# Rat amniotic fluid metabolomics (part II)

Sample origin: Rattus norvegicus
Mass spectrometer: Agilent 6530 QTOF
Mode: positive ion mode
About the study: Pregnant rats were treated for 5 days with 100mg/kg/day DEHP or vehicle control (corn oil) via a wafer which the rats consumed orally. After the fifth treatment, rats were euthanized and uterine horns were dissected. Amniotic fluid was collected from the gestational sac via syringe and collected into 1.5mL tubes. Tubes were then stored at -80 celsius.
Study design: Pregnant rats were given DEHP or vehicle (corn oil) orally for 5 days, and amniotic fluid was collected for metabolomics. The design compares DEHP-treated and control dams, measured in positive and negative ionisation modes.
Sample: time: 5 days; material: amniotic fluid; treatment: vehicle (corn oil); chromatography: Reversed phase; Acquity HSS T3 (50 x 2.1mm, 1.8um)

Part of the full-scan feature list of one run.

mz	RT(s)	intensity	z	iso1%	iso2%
421.277	1343	3.6e3	1	37	-
612.324	1343	3.5e3	-	-	-
439.251	1343	3.4e3	-	-	-
284.642	1343	3.0e3	-	-	-
368.264	1343	2.6e3	-	-	-
453.799	1343	2.6e3	-	-	-
602.297	1343	2.5e3	-	-	-
560.312	1343	2.4e3	-	-	-
447.294	1343	2.4e3	-	-	-
556.442	1343	2.4e3	-	-	-
579.345	1343	2.2e3	-	-	-
623.375	1343	2.2e3	-	-	-
609.351	1343	1.8e3	-	-	-
502.295	1343	4.5e3	-	-	-
520.307	1343	3.1e3	-	-	-
337.112	1343	1.9e3	-	-	-
364.224	1343	1.8e3	-	-	-
644.487	1343	1.7e3	-	-	-
417.265	1344	2.7e3	-	-	-
140.070	1344	1.8e3	-	-	-
277.214	1344	6.7e3	1	21	-
737.503	1344	5.6e3	1	42	-
380.248	1344	5.1e3	-	-	-
402.265	1344	4.9e3	2	52	-
339.248	1344	4.6e3	-	-	-
781.527	1344	3.3e3	-	-	-
443.324	1344	2.1e3	-	-	-
424.275	1345	4.5e3	-	-	-
446.286	1345	3.9e3	2	89	-
468.304	1345	3.6e3	2	50	-
399.291	1345	3.2e3	-	-	-
159.609	1345	3.1e3	-	-	-
471.303	1345	2.9e3	-	-	-
490.311	1345	2.3e3	-	-	-
100.962	1345	2.1e3	-	-	-
825.552	1345	2.1e3	-	-	-
393.286	1345	1.7e3	-	-	-
303.245	1345	7.2e3	-	-	-
357.200	1345	6.0e3	-	-	-
618.359	1345	2.0e3	-	-	-
539.398	1346	5.3e3	-	-	-
329.244	1346	4.7e3	1	31	-
156.098	1346	3.2e3	-	-	-
429.310	1346	2.9e3	-	-	-
336.251	1346	2.8e3	-	-	-
292.216	1346	2.6e3	-	-	-
299.252	1346	2.5e3	-	-	-
383.252	1346	2.4e3	-	-	-
518.341	1346	2.3e3	-	-	-
409.267	1346	2.1e3	-	-	-
512.323	1346	1.8e3	-	-	-
175.113	1346	8.1e3	2	22	-
273.181	1346	7.4e3	-	-	-
328.161	1346	7.1e3	-	-	-
496.370	1346	7.0e3	-	-	-
324.164	1346	6.5e3	-	-	-
322.262	1346	6.1e3	-	-	-
299.190	1346	5.5e3	-	-	-
371.192	1346	5.4e3	-	-	-
324.243	1346	4.5e3	-	-	-
287.675	1346	3.4e3	-	-	-
415.282	1346	3.4e3	-	-	-
354.204	1346	2.9e3	-	-	-
196.575	1346	2.4e3	-	-	-
535.332	1346	2.2e3	-	-	-
312.256	1346	2.1e3	-	-	-
561.388	1346	2.0e3	-	-	-
343.227	1346	1.8e3	-	-	-
408.118	1346	1.7e3	-	-	-
594.352	1347	4.1e3	-	-	-
335.152	1347	3.9e3	-	-	-
572.375	1347	3.8e3	1	47	-
183.576	1347	3.2e3	-	-	-
319.231	1347	3.2e3	-	-	-
596.352	1347	2.5e3	-	-	-
375.289	1347	1.9e3	-	-	-
530.326	1347	6.8e3	-	-	-
238.626	1347	6.1e3	-	-	-
284.640	1347	6.1e3	-	-	-
305.664	1347	4.9e3	2	42	-
397.125	1347	2.9e3	-	-	-
385.246	1347	2.4e3	-	-	-
460.284	1347	1.9e3	-	-	-
596.834	1347	1.8e3	-	-	-
684.576	1347	1.7e3	-	-	-
197.119	1348	8.4e3	-	-	-
582.546	1348	3.0e3	1	45	-
515.284	1348	2.6e3	-	-	-
380.271	1348	2.6e3	-	-	-
531.355	1348	1.9e3	-	-	-
267.651	1348	1.7e3	-	-	-
510.356	1348	2.2e3	-	-	-
274.656	1348	2.1e3	-	-	-
532.349	1348	1.9e3	-	-	-
168.122	1349	4.6e3	2	30	-
608.562	1349	4.0e3	-	-	-
340.221	1349	3.1e3	-	-	-
128.985	1349	2.7e3	-	-	-
147.608	1349	2.1e3	-	-	-
463.263	1349	6.5e3	-	-	-
679.421	1349	5.2e3	1	39	-
303.238	1349	4.9e3	-	-	-
455.313	1349	3.9e3	-	-	-
181.622	1349	3.3e3	-	-	-
171.097	1349	2.2e3	-	-	-
494.563	1349	1.9e3	-	-	-
260.658	1350	7.9e3	-	-	-
159.983	1350	1.8e3	-	-	-
284.268	1350	1.8e3	-	-	-
482.361	1350	6.4e3	1	40	-
292.258	1350	3.7e3	-	-	-
335.153	1350	3.4e3	-	-	-
504.345	1350	3.2e3	-	-	-
457.310	1350	1.9e3	-	-	-
379.331	1351	5.4e3	-	-	-
159.092	1351	3.8e3	-	-	-
365.252	1351	3.7e3	-	-	-
634.574	1351	3.5e3	-	-	-
368.219	1351	2.8e3	-	-	-
501.341	1351	2.2e3	-	-	-
103.962	1351	1.9e3	-	-	-
194.121	1351	1.7e3	-	-	-
376.318	1351	7.2e3	-	-	-
185.110	1351	5.6e3	-	-	-
369.206	1351	4.2e3	-	-	-
349.270	1351	3.3e3	-	-	-
161.109	1351	2.5e3	-	-	-
538.519	1351	2.4e3	-	-	-
234.153	1351	1.9e3	-	-	-
305.020	1351	1.9e3	-	-	-
469.300	1352	4.0e3	1	30	-
297.273	1352	3.1e3	-	-	-
97.970	1352	2.8e3	-	-	-
371.242	1352	2.6e3	-	-	-
303.235	1352	2.2e3	-	-	-
289.270	1352	2.1e3	-	-	-
203.053	1352	2.0e3	-	-	-
71.086	1352	1.9e3	-	-	-
186.119	1352	5.8e3	2	30	-
454.272	1352	3.3e3	-	-	-
640.588	1352	3.2e3	1	43	-
715.162	1352	2.4e3	-	-	-
255.632	1352	2.3e3	-	-	-
510.260	1352	1.8e3	-	-	-
413.266	1353	6.1e3	-	-	-
463.762	1353	4.1e3	-	-	-
380.276	1353	3.2e3	-	-	-
660.595	1353	2.6e3	-	-	-
441.303	1353	2.0e3	-	-	-
393.278	1353	1.7e3	-	-	-
524.372	1353	7.6e3	1	41	-
546.356	1353	5.2e3	-	-	-
348.287	1353	3.6e3	-	-	-
461.278	1353	3.3e3	-	-	-
449.368	1353	2.3e3	-	-	-
251.636	1353	2.3e3	-	-	-
214.987	1353	1.9e3	-	-	-
505.739	1353	1.7e3	-	-	-
334.210	1354	8.4e3	-	-	-
354.180	1354	4.3e3	-	-	-
311.157	1354	4.0e3	-	-	-
230.152	1354	2.9e3	-	-	-
167.608	1354	2.2e3	-	-	-
358.331	1354	1.9e3	-	-	-
438.375	1354	1.7e3	-	-	-
360.710	1354	5.5e3	-	-	-
650.440	1354	5.4e3	1	45	-
549.334	1354	3.7e3	1	42	-
427.283	1354	3.7e3	-	-	-
627.533	1354	3.5e3	1	54	-
295.196	1354	2.6e3	-	-	-
344.698	1354	2.4e3	-	-	-
135.928	1354	2.4e3	-	-	-
672.420	1354	2.2e3	1	58	-
547.366	1354	2.0e3	-	-	-
522.598	1355	4.9e3	1	49	-
357.240	1355	4.5e3	-	-	-
593.361	1355	3.3e3	-	-	-
704.450	1355	2.9e3	1	51	-
274.680	1355	1.8e3	-	-	-
751.518	1355	7.9e3	1	45	-
431.281	1355	7.4e3	2	40	-
909.547	1355	4.7e3	1	53	-
161.608	1355	3.9e3	-	-	-
519.333	1355	3.8e3	-	-	-
318.213	1355	2.9e3	-	-	-
637.384	1355	2.8e3	1	64	-
462.272	1355	2.5e3	-	-	-
541.344	1355	2.4e3	2	48	-
439.317	1355	2.3e3	-	-	-
387.755	1355	2.2e3	-	-	-
614.482	1355	2.0e3	-	-	-
473.328	1355	2.0e3	-	-	-
681.410	1355	2.0e3	-	-	-
428.275	1355	1.8e3	-	-	-
155.126	1355	1.8e3	-	-	-
409.267	1356	6.4e3	2	46	-
205.633	1356	6.3e3	-	-	-
340.202	1356	4.8e3	-	-	-
795.543	1356	4.7e3	1	47	-
475.307	1356	4.2e3	-	-	-
508.374	1356	3.9e3	-	-	-
273.665	1356	3.8e3	-	-	-
281.243	1356	3.6e3	-	-	-
333.249	1356	3.1e3	-	-	-
624.592	1356	3.1e3	-	-	-
839.571	1356	2.8e3	-	-	-
530.355	1356	2.4e3	-	-	-
385.244	1356	2.2e3	-	-	-
563.549	1356	2.2e3	-	-	-
563.363	1356	2.0e3	-	-	-
607.380	1356	1.8e3	-	-	-
437.304	1356	1.8e3	-	-	-
326.755	1356	1.8e3	-	-	-
479.335	1356	1.7e3	-	-	-
287.235	1356	8.0e3	1	18	-
255.213	1356	3.1e3	-	-	-
433.209	1356	2.5e3	-	-	-
453.798	1356	2.5e3	-	-	-
393.292	1356	2.3e3	-	-	-
187.108	1356	1.9e3	-	-	-
403.283	1357	4.9e3	-	-	-
320.239	1357	3.4e3	-	-	-
505.233	1357	2.9e3	-	-	-
198.128	1357	2.2e3	-	-	-
650.606	1357	2.1e3	-	-	-
97.974	1357	2.1e3	-	-	-
337.107	1357	2.0e3	-	-	-
161.970	1357	1.9e3	-	-	-
392.297	1357	1.8e3	-	-	-
333.764	1357	1.7e3	-	-	-
668.619	1358	5.6e3	1	39	-
320.237	1358	4.0e3	-	-	-
261.137	1358	3.7e3	-	-	-
427.284	1358	2.8e3	-	-	-
290.648	1359	5.5e3	2	44	-
608.328	1359	5.0e3	-	-	-
543.349	1359	4.9e3	2	52	-
104.106	1359	4.2e3	-	-	-
454.807	1359	3.6e3	-	-	-
323.639	1359	3.6e3	-	-	-
422.296	1359	3.6e3	-	-	-
455.310	1359	3.4e3	-	-	-
609.343	1359	2.8e3	-	-	-
291.647	1359	2.7e3	-	-	-
312.161	1359	2.7e3	-	-	-
448.298	1359	2.3e3	-	-	-
504.313	1359	3.3e3	-	-	-
214.984	1359	1.9e3	-	-	-
481.337	1359	1.8e3	-	-	-
289.649	1359	1.7e3	-	-	-
127.973	1360	5.0e3	-	-	-
162.107	1360	2.3e3	-	-	-
666.440	1360	2.0e3	-	-	-
132.101	1360	1.9e3	-	-	-
690.464	1360	1.8e3	-	-	-
424.175	1360	4.7e3	-	-	-
378.170	1360	4.2e3	-	-	-
389.164	1360	3.6e3	-	-	-
464.307	1360	2.3e3	-	-	-
478.181	1360	2.3e3	-	-	-
129.045	1360	2.3e3	-	-	-
465.310	1360	2.0e3	-	-	-
123.046	1360	2.0e3	-	-	-
170.996	1360	1.9e3	-	-	-
357.746	1360	1.9e3	-	-	-
149.061	1360	1.8e3	-	-	-
646.851	1360	1.7e3	-	-	-
671.435	1361	7.8e3	1	43	-
353.258	1361	4.9e3	-	-	-
350.240	1361	4.5e3	2	50	-
130.053	1361	3.0e3	-	-	-
359.173	1361	2.9e3	-	-	-
433.782	1361	2.5e3	-	-	-
162.111	1361	1.9e3	-	-	-
95.084	1361	1.7e3	-	-	-
306.254	1361	7.1e3	-	-	-
501.362	1361	6.3e3	-	-	-
647.435	1361	5.4e3	-	-	-
336.259	1361	4.9e3	-	-	-
395.258	1361	4.9e3	-	-	-
441.262	1361	3.8e3	-	-	-
364.274	1361	2.2e3	-	-	-
515.345	1361	1.9e3	-	-	-
677.474	1361	1.9e3	-	-	-
652.622	1361	1.8e3	-	-	-
471.321	1361	1.8e3	-	-	-
147.106	1361	1.7e3	-	-	-
363.289	1362	6.8e3	-	-	-
413.308	1362	4.8e3	-	-	-
160.612	1362	4.4e3	-	-	-
281.242	1362	4.3e3	-	-	-
180.615	1362	6.2e3	-	-	-
307.254	1362	4.0e3	-	-	-
545.398	1362	3.3e3	-	-	-
453.308	1362	2.8e3	-	-	-
561.402	1362	1.9e3	-	-	-
559.381	1362	1.7e3	-	-	-
277.171	1363	7.2e3	-	-	-
696.649	1363	2.7e3	1	49	-
497.347	1363	2.6e3	-	-	-
443.312	1363	2.2e3	-	-	-
401.269	1363	2.2e3	-	-	-
473.327	1363	2.1e3	-	-	-
295.201	1363	2.6e3	-	-	-
133.972	1363	1.7e3	-	-	-
429.302	1364	8.1e3	1	26	-
152.947	1364	3.6e3	-	-	-
289.143	1364	3.5e3	-	-	-
389.235	1364	3.1e3	-	-	-
357.246	1364	2.9e3	-	-	-
160.616	1364	2.9e3	-	-	-
161.970	1364	1.9e3	-	-	-
636.414	1364	1.7e3	-	-	-
278.179	1364	6.7e3	-	-	-
526.346	1364	3.3e3	2	63	-
570.368	1364	2.3e3	-	-	-
505.320	1364	2.1e3	-	-	-
460.304	1365	7.0e3	2	51	-
144.979	1365	5.3e3	-	-	-
504.332	1365	4.3e3	2	56	-
188.918	1365	3.6e3	-	-	-
505.239	1365	3.6e3	2	51	-
431.274	1365	3.1e3	-	-	-
359.261	1365	2.9e3	2	44	-
487.351	1365	2.9e3	-	-	-
482.816	1365	2.8e3	-	-	-
853.586	1365	2.7e3	-	-	-
193.628	1365	2.3e3	-	-	-
548.852	1365	1.7e3	-	-	-
186.119	1365	6.1e3	2	30	-
809.560	1365	5.1e3	1	48	-
607.376	1365	4.2e3	-	-	-
447.261	1365	3.8e3	-	-	-
438.789	1365	3.6e3	-	-	-
427.319	1365	3.4e3	-	-	-
519.327	1365	3.1e3	-	-	-
416.777	1365	3.0e3	-	-	-
651.402	1365	2.9e3	-	-	-
227.144	1365	2.9e3	-	-	-
215.142	1365	2.5e3	-	-	-
394.764	1365	2.2e3	-	-	-
584.469	1365	2.1e3	-	-	-
273.255	1365	1.8e3	-	-	-
128.982	1366	2.9e3	-	-	-
286.254	1366	8.0e3	-	-	-
212.640	1366	3.9e3	-	-	-
249.171	1366	3.3e3	-	-	-
267.170	1366	2.5e3	-	-	-
92.474	1366	1.8e3	-	-	-
117.958	1366	1.7e3	-	-	-
515.370	1366	1.7e3	-	-	-
505.735	1366	1.7e3	-	-	-
426.270	1366	1.7e3	-	-	-
185.109	1367	6.5e3	-	-	-
466.328	1367	3.1e3	-	-	-
252.642	1367	2.6e3	-	-	-
234.155	1367	2.3e3	-	-	-
170.998	1367	1.9e3	-	-	-
213.139	1367	1.9e3	-	-	-
229.943	1367	1.8e3	-	-	-
509.347	1367	1.8e3	-	-	-
187.112	1367	1.8e3	-	-	-
178.951	1367	1.7e3	-	-	-
207.133	1367	4.8e3	-	-	-
161.971	1367	1.9e3	-	-	-
439.319	1368	8.4e3	1	28	-
469.333	1368	4.1e3	-	-	-
146.060	1368	1.8e3	-	-	-
333.271	1368	3.7e3	-	-	-
561.404	1368	1.8e3	-	-	-
687.323	1369	5.5e3	1	38	-
503.370	1369	4.8e3	-	-	-
593.391	1369	2.7e3	-	-	-
218.105	1369	1.9e3	-	-	-
504.366	1369	1.7e3	-	-	-
352.198	1370	6.6e3	-	-	-
352.262	1370	5.8e3	-	-	-
302.219	1370	5.6e3	-	-	-
345.213	1370	5.5e3	-	-	-
321.246	1370	4.6e3	-	-	-
315.707	1370	4.0e3	-	-	-
383.217	1370	3.7e3	-	-	-
406.179	1370	3.5e3	-	-	-
757.544	1370	3.5e3	1	52	-
148.102	1370	3.2e3	-	-	-
525.376	1370	2.8e3	-	-	-
210.591	1370	2.8e3	-	-	-
641.440	1370	2.5e3	1	52	-
320.247	1370	2.1e3	-	-	-
577.455	1370	2.0e3	-	-	-
570.408	1370	1.9e3	-	-	-
315.166	1370	1.9e3	-	-	-
725.526	1370	1.8e3	-	-	-
338.338	1370	1.8e3	-	-	-
433.188	1370	1.8e3	-	-	-
429.312	1370	1.8e3	-	-	-
352.195	1370	6.2e3	-	-	-
491.372	1370	5.0e3	-	-	-
925.512	1370	5.0e3	-	-	-
